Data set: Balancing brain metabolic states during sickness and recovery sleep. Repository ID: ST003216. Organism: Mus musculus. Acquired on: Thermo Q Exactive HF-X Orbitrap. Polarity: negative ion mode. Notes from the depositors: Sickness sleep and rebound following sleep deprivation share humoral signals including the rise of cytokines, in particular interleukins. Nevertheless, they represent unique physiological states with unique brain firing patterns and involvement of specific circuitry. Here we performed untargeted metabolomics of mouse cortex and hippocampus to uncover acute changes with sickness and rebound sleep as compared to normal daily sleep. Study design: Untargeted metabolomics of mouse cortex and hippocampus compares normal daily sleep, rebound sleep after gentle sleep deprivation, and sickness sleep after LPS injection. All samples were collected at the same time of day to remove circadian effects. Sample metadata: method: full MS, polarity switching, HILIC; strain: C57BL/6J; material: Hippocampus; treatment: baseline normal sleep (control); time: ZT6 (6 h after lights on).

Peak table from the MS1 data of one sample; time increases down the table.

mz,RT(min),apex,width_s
73.029,9.22,2.0e6,35
346.022,9.22,9.3e5,8
282.890,9.22,8.4e5,9
82.979,9.22,7.8e5,11
292.062,9.22,7.3e5,10
343.057,9.22,5.1e5,9
382.550,9.22,4.7e5,9
140.941,9.22,3.0e5,8
93.034,9.23,3.6e6,14
143.108,9.23,3.1e6,38
204.913,9.23,2.2e6,10
286.895,9.23,2.0e6,8
152.012,9.23,1.6e6,8
95.962,9.23,1.1e6,8
428.004,9.23,1.1e6,7
80.969,9.23,1.0e6,8
76.970,9.23,7.2e5,41
105.056,9.23,6.5e5,336
114.019,9.25,4.4e6,4
122.985,9.25,1.7e6,9
244.938,9.25,1.6e6,6
180.900,9.25,9.5e5,13
350.866,9.25,4.8e5,4
223.923,9.25,3.2e5,8
439.088,9.27,9.5e5,8
256.023,9.29,4.4e6,9
104.035,9.29,3.1e6,3
174.055,9.29,1.6e6,14
174.047,9.31,2.9e6,11
174.027,9.31,1.9e6,10
160.061,9.31,1.8e6,9
296.030,9.31,1.7e6,8
173.998,9.31,1.7e6,9
397.114,9.31,6.2e5,9
318.012,9.31,5.6e5,9
357.107,9.31,4.6e5,13
572.163,9.31,4.3e5,8
278.004,9.31,4.2e5,12
133.061,9.31,4.0e5,11
343.091,9.31,3.1e5,6
479.096,9.31,3.0e5,10
86.517,9.33,1.5e6,8
173.374,9.33,1.5e6,8
174.711,9.33,1.5e6,8
140.012,9.33,8.2e5,9
532.155,9.33,4.1e5,11
319.976,9.33,3.1e5,10
349.089,9.35,4.1e6,9
389.096,9.35,1.6e6,8
89.044,9.35,9.6e5,7
429.104,9.35,8.8e5,7
84.045,9.35,4.5e5,11
315.989,9.35,3.6e5,7
238.962,9.35,3.5e5,10
92.047,9.35,3.2e5,8
137.041,9.36,3.9e6,10
74.025,9.36,2.1e6,10
108.042,9.36,8.1e5,11
152.996,9.36,4.4e5,12
130.039,9.36,4.4e5,11
451.086,9.36,4.3e5,8
133.027,9.36,4.2e5,8
307.115,9.36,3.6e5,8
169.087,9.36,3.1e5,43
174.051,9.38,1.4e6,12
96.993,9.38,3.8e5,10
174.064,9.38,3.4e5,12
318.022,9.38,3.1e5,7
135.045,9.38,3.0e5,47
273.038,9.40,2.5e6,9
411.078,9.40,7.4e5,7
425.136,9.40,3.7e5,10
166.029,9.40,3.0e5,7
171.007,9.42,3.3e6,3
273.966,9.42,1.5e6,4
371.071,9.42,1.5e6,9
174.083,9.42,1.1e6,12
320.987,9.42,7.2e5,7
205.960,9.42,5.4e5,7
196.023,9.42,4.2e5,17
322.983,9.42,3.8e5,4
329.060,9.44,5.4e5,7
382.100,9.44,4.8e5,8
385.128,9.44,3.3e5,11
92.022,9.44,3.1e5,44
96.969,9.46,2.2e6,3
557.080,9.46,5.4e5,20
103.004,9.46,3.3e5,13
346.055,9.48,1.8e6,9
156.946,9.48,1.6e6,35
154.012,9.48,3.3e5,11
166.994,9.49,1.5e6,105
211.001,9.49,6.0e5,4
304.044,9.49,3.4e5,7
252.988,9.49,3.2e5,9
115.076,9.51,4.5e6,11
143.108,9.51,3.0e6,10
129.092,9.51,2.6e6,9
112.052,9.51,1.7e6,17
300.049,9.51,1.4e6,10
343.020,9.51,9.3e5,6
248.984,9.51,7.8e5,9
270.932,9.51,3.2e5,7
101.061,9.53,4.0e6,12
138.020,9.53,3.7e6,13
495.042,9.53,2.3e6,7
163.073,9.53,9.5e5,30
498.077,9.53,4.4e5,10
191.020,9.53,4.1e5,33
111.020,9.53,3.3e5,6
323.019,9.53,3.2e5,8
212.962,9.53,2.9e5,9
274.104,9.55,2.6e6,9
96.970,9.55,2.5e6,8
174.088,9.55,1.1e6,8
131.082,9.55,6.5e5,8
345.010,9.55,3.5e5,10
647.065,9.57,3.2e6,7
405.010,9.57,1.6e6,8
428.026,9.57,1.6e6,9
487.100,9.57,1.4e6,9
118.023,9.57,1.4e6,4
401.006,9.57,1.2e6,9
211.001,9.57,8.7e5,8
168.991,9.57,7.7e5,3
498.993,9.57,7.0e5,9
464.977,9.57,6.4e5,8
80.758,9.57,4.5e5,9
280.023,9.57,4.4e5,8
106.041,9.57,4.4e5,4
80.759,9.57,3.8e5,9
170.997,9.57,3.7e5,9
324.026,9.57,3.5e5,8
343.057,9.57,3.3e5,16
553.048,9.59,1.4e6,7
306.989,9.59,3.0e5,8
121.029,9.61,3.8e6,26
73.029,9.61,2.6e6,11
84.009,9.61,1.6e6,109
166.994,9.61,1.4e6,12
334.125,9.61,8.3e5,9
422.954,9.61,7.3e5,7
115.076,9.63,4.4e6,6
493.027,9.63,2.8e6,7
99.009,9.63,8.7e5,10
552.994,9.63,3.8e5,7
278.528,9.64,1.9e6,8
76.970,9.64,5.2e5,9
399.010,9.64,5.0e5,7
344.039,9.64,4.6e5,9
131.035,9.64,3.5e5,29
310.939,9.64,3.4e5,10
250.973,9.64,3.1e5,12
246.968,9.66,1.3e6,11
207.014,9.66,7.1e5,16
429.058,9.66,3.3e5,9
138.020,9.68,3.7e6,15
338.988,9.68,3.0e6,7
143.108,9.68,2.9e6,4
154.062,9.68,1.1e6,21
258.038,9.68,7.9e5,9
398.955,9.68,6.9e5,8
256.236,9.68,4.1e5,6
580.047,9.68,3.7e5,10
174.947,9.68,3.7e5,12
75.009,9.68,3.2e5,37
171.041,9.68,3.0e5,9
78.959,9.70,3.4e6,8
317.028,9.70,1.4e6,8
268.916,9.70,1.0e6,10
89.024,9.72,1.1e6,15
210.028,9.72,1.1e6,4
121.029,9.74,3.8e6,14
148.033,9.74,3.2e6,9
302.533,9.74,2.5e6,9
275.125,9.74,1.5e6,9
156.946,9.74,1.3e6,11
103.040,9.74,9.6e5,8
85.029,9.74,7.3e5,16
88.040,9.74,6.8e5,20
67.343,9.74,5.9e5,9
303.035,9.74,4.2e5,9
628.057,9.74,3.8e5,7
67.344,9.74,3.7e5,10
101.061,9.76,4.2e6,18
87.045,9.76,3.2e6,25
129.092,9.76,2.4e6,14
247.031,9.76,1.6e6,9
259.022,9.76,8.5e5,10
115.040,9.76,8.5e5,58
253.050,9.76,6.1e5,11
251.003,9.76,5.7e5,9
172.025,9.76,4.9e5,8
328.981,9.76,4.5e5,8
84.009,9.78,1.6e6,10
116.928,9.78,1.5e6,15
173.016,9.78,5.7e5,3
234.923,9.78,4.3e5,31
613.140,9.79,1.3e6,9
239.034,9.79,1.3e6,9
243.027,9.79,7.7e5,10
273.038,9.79,7.6e5,9
230.114,9.79,5.1e5,8
76.970,9.79,5.1e5,79
448.004,9.79,4.2e5,7
280.104,9.79,3.8e5,9
140.012,9.81,3.9e6,3
134.047,9.81,2.4e6,5
194.906,9.81,1.1e6,11
503.999,9.81,6.3e5,8
346.056,9.83,1.2e6,10
774.070,9.83,7.2e5,7
212.507,9.83,4.9e5,8
369.021,9.83,4.7e5,8
173.016,9.85,3.8e6,6
145.014,9.85,3.3e6,5
112.052,9.85,1.5e6,48
695.088,9.85,1.4e6,7
348.037,9.85,6.3e5,8
523.004,9.85,6.2e5,9
93.034,9.87,3.6e6,20
207.014,9.87,1.2e6,11
233.078,9.87,6.2e5,8
425.017,9.87,4.6e5,8
510.041,9.87,4.1e5,6
86.761,9.87,3.9e5,9
446.965,9.87,3.7e5,8
103.999,9.87,3.6e5,35
86.762,9.87,3.2e5,9
157.123,9.89,4.0e6,35
87.045,9.89,3.0e6,19
488.059,9.89,2.3e6,6
179.056,9.89,1.5e6,5
101.024,9.89,1.4e6,21
303.013,9.89,5.8e5,5
217.989,9.89,5.5e5,6
140.025,9.89,4.6e5,6
340.997,9.89,3.5e5,5
351.099,9.89,3.4e5,7
139.998,9.89,3.4e5,6
281.031,9.91,4.1e6,6
297.955,9.91,5.1e5,5
196.895,9.93,2.7e6,3
445.016,9.93,2.6e6,6
219.978,9.93,6.4e5,9
259.970,9.93,4.7e5,6
377.922,9.93,3.1e5,4
96.961,9.94,1.0e6,4
96.962,9.96,1.6e6,6
158.925,9.96,1.5e6,3
96.978,9.96,9.1e5,4
335.966,9.96,8.2e5,8
457.888,9.96,7.4e5,10
672.939,9.96,3.8e5,7
91.022,9.98,4.0e6,3
161.045,9.98,3.0e6,4
531.919,9.98,8.8e5,10
194.923,9.98,7.0e5,13
433.942,9.98,4.6e5,11
770.916,9.98,3.2e5,4
138.020,10.00,3.4e6,3
98.974,10.00,2.4e6,6
196.950,10.00,2.1e6,6
125.024,10.00,9.8e5,4
629.896,10.00,3.7e5,9
156.946,10.02,2.9e6,12
194.925,10.02,8.5e5,8
194.950,10.02,6.9e5,11
197.895,10.02,5.0e5,51
586.854,10.02,2.9e5,9
91.022,10.04,4.4e6,9
158.925,10.04,3.3e6,9
96.962,10.04,2.3e6,8
96.971,10.04,2.0e6,11
333.059,10.04,1.3e6,9
488.877,10.04,1.2e6,9
80.963,10.04,5.4e5,11
176.931,10.04,5.2e5,9
96.964,10.04,4.6e5,9
298.858,10.04,4.4e5,12
229.012,10.06,4.1e6,17
96.968,10.06,2.8e6,8
87.009,10.06,2.2e6,10
420.021,10.06,1.5e6,8
326.989,10.06,1.2e6,12
179.052,10.06,1.1e6,7
610.800,10.06,1.1e6,11
179.051,10.06,1.0e6,8
179.075,10.06,9.3e5,9
294.927,10.06,8.0e5,11
97.974,10.06,5.5e5,10
176.932,10.06,4.9e5,10
113.024,10.06,4.5e5,57
176.955,10.06,4.4e5,9
225.061,10.06,4.0e5,8
73.232,10.06,3.0e5,11
157.123,10.08,3.7e6,4
96.977,10.08,2.5e6,9
398.886,10.08,1.5e6,8
96.961,10.08,9.2e5,9
99.009,10.08,7.0e5,10
141.019,10.08,6.9e5,10
202.932,10.08,4.1e5,10
496.863,10.08,4.0e5,8
96.973,10.08,3.9e5,11
101.061,10.09,4.0e6,17
272.933,10.09,1.8e6,13
179.061,10.09,9.8e5,9
179.060,10.09,5.8e5,12
397.889,10.09,3.8e5,7
159.030,10.09,2.9e5,13
121.029,10.11,3.7e6,11
334.879,10.11,3.0e6,10
216.928,10.11,1.6e6,26
314.905,10.11,1.1e6,13
316.869,10.11,9.4e5,12
285.019,10.11,9.0e5,8
412.882,10.11,7.5e5,12
308.057,10.11,7.5e5,33
394.856,10.11,5.2e5,29
71.014,10.11,4.6e5,7
178.952,10.11,4.3e5,17
179.050,10.11,4.2e5,12
235.170,10.11,3.9e5,88
182.997,10.11,3.7e5,9
352.890,10.11,3.0e5,6
370.910,10.13,6.8e5,13
266.967,10.13,4.1e5,10
436.828,10.13,2.9e5,13
133.003,10.15,8.8e5,4
454.976,10.15,5.6e5,8
321.063,10.15,5.0e5,7
435.119,10.15,4.4e5,8
231.098,10.15,3.0e5,8
140.012,10.17,4.2e6,7
356.999,10.17,4.1e6,9
237.980,10.17,4.9e5,6
434.986,10.17,4.6e5,9
380.945,10.17,4.4e5,7
519.052,10.17,3.4e5,7
378.981,10.17,3.2e5,17
275.022,10.19,4.2e6,7
89.024,10.19,3.7e6,11
238.977,10.19,1.6e6,8
274.025,10.19,1.2e6,7
560.140,10.19,1.1e6,9
478.922,10.19,6.0e5,8
290.981,10.19,3.7e5,6
261.038,10.19,3.0e5,9
115.076,10.21,4.4e6,20
121.029,10.21,3.8e6,6
138.019,10.21,3.7e6,21
230.991,10.21,2.2e6,10
84.009,10.21,1.8e6,27
71.014,10.21,9.2e5,8
231.135,10.21,7.9e5,8
308.992,10.21,4.4e5,7
72.993,10.21,3.9e5,11
133.462,10.21,3.3e5,8
91.022,10.22,4.4e6,17
133.002,10.22,2.0e6,8
133.022,10.22,5.0e5,11
132.569,10.22,3.0e5,9
133.026,10.26,1.1e6,5
174.947,10.26,8.7e5,25
101.061,10.28,4.1e6,9
221.060,10.28,1.4e6,9
157.123,10.30,3.9e6,24
121.029,10.30,3.7e6,8
189.052,10.30,6.0e5,8
266.088,10.30,3.4e5,10
289.033,10.34,3.1e6,8
168.991,10.34,8.5e5,8
196.895,10.36,3.8e6,12
87.045,10.36,2.9e6,15
254.913,10.36,2.4e6,20
207.015,10.36,1.1e6,8
236.903,10.36,1.0e6,17
80.975,10.36,8.5e5,9
387.010,10.36,5.2e5,8
96.977,10.36,5.1e5,12
535.037,10.36,4.4e5,10
319.043,10.38,2.0e6,8
174.947,10.38,1.5e6,15
205.035,10.38,1.0e6,10
314.890,10.38,8.4e5,31
314.880,10.38,4.5e5,24
282.020,10.43,9.4e5,9
216.928,10.43,9.4e5,6
152.986,10.43,6.7e5,10
170.997,10.43,4.0e5,32
294.915,10.43,3.3e5,21
196.895,10.45,3.7e6,11
84.009,10.45,1.7e6,15
80.975,10.47,8.8e5,15
274.872,10.47,7.1e5,24
115.076,10.49,4.3e6,9
241.012,10.49,8.0e5,9
289.115,10.49,4.9e5,8
265.148,10.49,3.3e5,46
